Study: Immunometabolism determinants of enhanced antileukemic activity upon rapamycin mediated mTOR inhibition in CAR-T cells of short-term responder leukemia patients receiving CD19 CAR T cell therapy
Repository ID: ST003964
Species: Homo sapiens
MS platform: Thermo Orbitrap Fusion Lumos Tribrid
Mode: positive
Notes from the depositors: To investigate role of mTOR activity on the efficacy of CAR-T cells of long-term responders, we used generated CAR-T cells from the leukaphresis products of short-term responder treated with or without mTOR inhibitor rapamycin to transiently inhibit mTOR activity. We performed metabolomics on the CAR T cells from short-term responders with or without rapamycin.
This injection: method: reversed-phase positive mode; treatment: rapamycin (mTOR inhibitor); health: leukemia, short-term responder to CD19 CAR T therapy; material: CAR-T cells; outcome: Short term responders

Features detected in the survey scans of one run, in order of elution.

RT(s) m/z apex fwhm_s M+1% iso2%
263 128.019 5.5e5 15 - -
263 163.940 1.7e6 21 - -
263 123.080 4.8e5 20 - -
264 128.951 7.8e5 48 - -
265 143.959 3.5e5 23 - -
266 137.132 7.1e5 2 - -
268 163.940 1.8e6 3 - -
269 107.950 4.7e5 9 - -
272 107.950 5.2e5 3 - -
277 102.970 6.1e5 7 - -
277 107.950 5.2e5 10 - -
277 123.080 4.7e5 22 - -
277 110.009 3.9e5 10 - -
277 161.970 3.2e5 124 - -
280 128.019 4.5e5 3 - -
281 102.970 5.8e5 3 - -
282 118.943 1.6e6 50 - -
282 136.953 4.7e5 45 - -
282 137.132 7.5e5 18 - -
285 137.987 4.4e5 8 - -
285 125.986 9.0e5 14 - -
285 102.970 6.9e5 7 - -
285 128.019 5.4e5 7 - -
285 110.009 3.6e5 8 - -
289 118.943 1.7e6 6 - -
291 102.970 6.2e5 3 - -
292 113.964 1.5e6 30 - -
294 125.986 8.7e5 9 - -
294 128.019 5.0e5 7 - -
295 118.943 1.8e6 7 - -
295 144.961 9.0e5 81 - -
295 121.084 3.3e5 3 - -
295 140.982 3.1e5 11 - -
296 107.950 5.7e5 16 - -
298 217.105 2.9e5 212 - -
299 110.009 3.3e5 14 - -
300 137.132 7.3e5 13 - -
300 129.127 3.6e5 60 - -
301 107.950 5.5e5 11 - -
303 104.058 3.5e5 3 - -
303 120.081 3.2e5 3 - -
304 125.986 8.9e5 22 - -
304 137.132 7.5e5 3 - -
304 102.970 6.9e5 13 - -
305 132.052 9.2e5 3 - -
306 128.019 4.8e5 18 - -
307 121.079 4.3e5 2 - -
307 120.081 1.6e6 3 - -
309 168.086 9.6e5 3 - -
309 108.052 5.1e5 3 - -
309 110.009 3.9e5 17 - -
309 227.219 3.4e5 71 - -
310 128.951 6.0e5 11 - -
310 113.060 3.0e5 13 - -
311 118.943 1.6e6 8 - -
311 168.086 1.3e6 2 - -
313 167.107 9.8e5 6 - -
313 121.077 6.9e5 11 - -
313 122.090 5.5e5 9 - -
313 164.793 3.1e5 11 - -
313 167.103 1.5e6 10 - -
313 167.075 1.3e6 7 - -
313 121.075 6.0e5 4 - -
314 122.081 9.8e5 6 - -
314 149.079 4.9e5 10 - -
314 283.031 4.4e5 2 - -
314 371.117 3.5e5 6 - -
315 190.075 9.2e5 8 - -
315 183.085 6.9e5 5 - -
315 211.079 5.4e5 7 - -
315 718.248 4.0e5 4 - -
315 139.112 4.0e5 97 - -
315 169.434 3.3e5 10 - -
315 108.052 1.8e6 10 - -
315 119.069 1.3e6 11 - -
315 120.076 1.1e6 10 - -
315 137.132 1.1e6 19 - -
315 122.068 9.8e5 7 - -
315 552.166 8.5e5 7 47 -
315 537.201 6.2e5 7 - -
315 389.112 6.0e5 447 - -
315 543.171 5.7e5 7 - -
315 574.147 5.1e5 6 - -
315 149.045 4.9e5 253 - -
315 139.075 4.2e5 10 - -
315 265.038 4.1e5 10 - -
315 167.387 3.8e5 7 - -
315 123.117 3.6e5 11 - -
315 137.079 2.8e5 14 - -
316 122.081 1.1e6 5 - -
316 267.014 6.2e5 13 - -
316 395.099 4.3e5 8 - -
316 275.023 3.2e5 10 - -
316 166.793 3.0e5 9 - -
316 387.091 5.5e5 7 - -
316 227.219 4.5e5 41 - -
316 165.074 3.1e5 9 - -
316 432.089 3.1e5 11 - -
317 121.092 1.0e6 7 - -
317 211.054 8.4e5 11 - -
317 151.066 6.4e5 8 - -
317 251.042 6.1e5 10 - -
317 355.154 5.6e5 7 - -
317 167.116 4.7e5 8 - -
317 205.046 3.8e5 8 - -
317 188.068 3.5e5 8 - -
318 167.105 1.0e6 4 - -
318 121.094 5.7e5 5 - -
318 170.097 4.2e5 10 - -
318 358.068 3.4e5 277 - -
319 118.943 1.5e6 4 - -
322 126.136 2.9e5 108 - -
322 123.080 5.1e5 42 - -
323 118.943 1.8e6 7 - -
323 113.964 1.3e6 4 - -
323 128.019 5.6e5 6 18 -
323 146.938 4.0e5 71 - -
324 102.970 6.8e5 3 - -
324 107.950 5.4e5 14 - -
325 113.964 1.5e6 23 - -
325 373.081 6.2e5 175 - -
325 101.096 3.3e5 16 - -
325 102.970 6.8e5 5 - -
326 125.986 9.6e5 4 - -
326 137.132 7.5e5 6 - -
329 107.950 5.4e5 5 - -
330 118.086 1.5e6 11 - -
331 137.987 4.2e5 40 - -
332 128.019 5.1e5 4 - -
333 140.982 3.3e5 10 - -
334 107.950 5.6e5 5 - -
335 137.132 7.2e5 5 - -
338 128.019 4.6e5 6 - -
338 110.009 3.3e5 53 - -
338 125.986 8.5e5 21 - -
338 137.132 7.3e5 4 - -
339 102.970 7.7e5 10 - -
343 107.950 5.8e5 4 - -
346 128.019 4.9e5 9 - -
346 115.970 3.0e5 11 - -
347 137.132 7.6e5 12 - -
347 107.950 5.8e5 6 - -
347 126.951 4.3e5 33 - -
347 129.127 2.9e5 17 - -
348 121.084 7.6e5 11 - -
352 123.080 4.4e5 13 - -
353 138.986 3.7e5 6 - -
354 128.019 4.7e5 10 - -
357 123.080 4.4e5 12 - -
357 125.986 8.5e5 12 - -
358 102.970 8.1e5 12 - -
359 137.132 7.4e5 9 - -
359 128.019 4.8e5 8 - -
360 136.953 5.8e5 49 - -
360 113.964 1.4e6 78 - -
360 121.084 4.9e5 11 - -
360 115.970 3.0e5 3 - -
361 137.987 4.2e5 10 - -
362 102.970 7.2e5 3 - -
365 329.142 4.7e5 11 18 -
366 137.132 7.4e5 11 - -
366 107.950 5.9e5 16 - -
366 140.982 3.0e5 10 - -
366 125.986 7.8e5 3 - -
366 123.080 4.5e5 14 - -
366 138.986 4.0e5 29 - -
370 107.950 5.4e5 5 - -
371 128.019 4.4e5 13 - -
373 125.986 8.0e5 6 - -
373 129.127 3.1e5 30 - -
375 102.970 7.9e5 18 - -
375 115.970 3.2e5 30 - -
375 140.982 3.3e5 5 - -
377 137.132 7.1e5 7 - -
377 110.009 2.9e5 3 - -
378 107.950 6.2e5 9 - -
382 125.986 8.3e5 15 - -
382 137.132 7.9e5 16 - -
382 128.019 4.4e5 4 - -
387 143.959 3.8e5 4 - -
387 107.950 5.8e5 14 - -
388 110.009 3.0e5 14 - -
389 101.096 3.0e5 43 - -
392 125.986 8.4e5 10 - -
392 102.970 8.2e5 14 - -
393 138.986 3.9e5 71 - -
395 140.982 3.0e5 4 11 -
397 123.080 4.5e5 19 - -
397 115.970 3.2e5 19 - -
397 110.009 3.1e5 16 - -
398 107.950 5.4e5 3 - -
399 137.132 8.0e5 12 - -
400 125.986 8.7e5 4 - -
402 144.066 4.6e5 12 - -
402 140.982 3.0e5 14 - -
403 245.230 8.8e5 246 - -
403 213.923 7.7e5 160 - -
403 298.083 5.8e5 178 - -
403 137.987 4.2e5 29 - -
405 136.953 6.4e5 114 - -
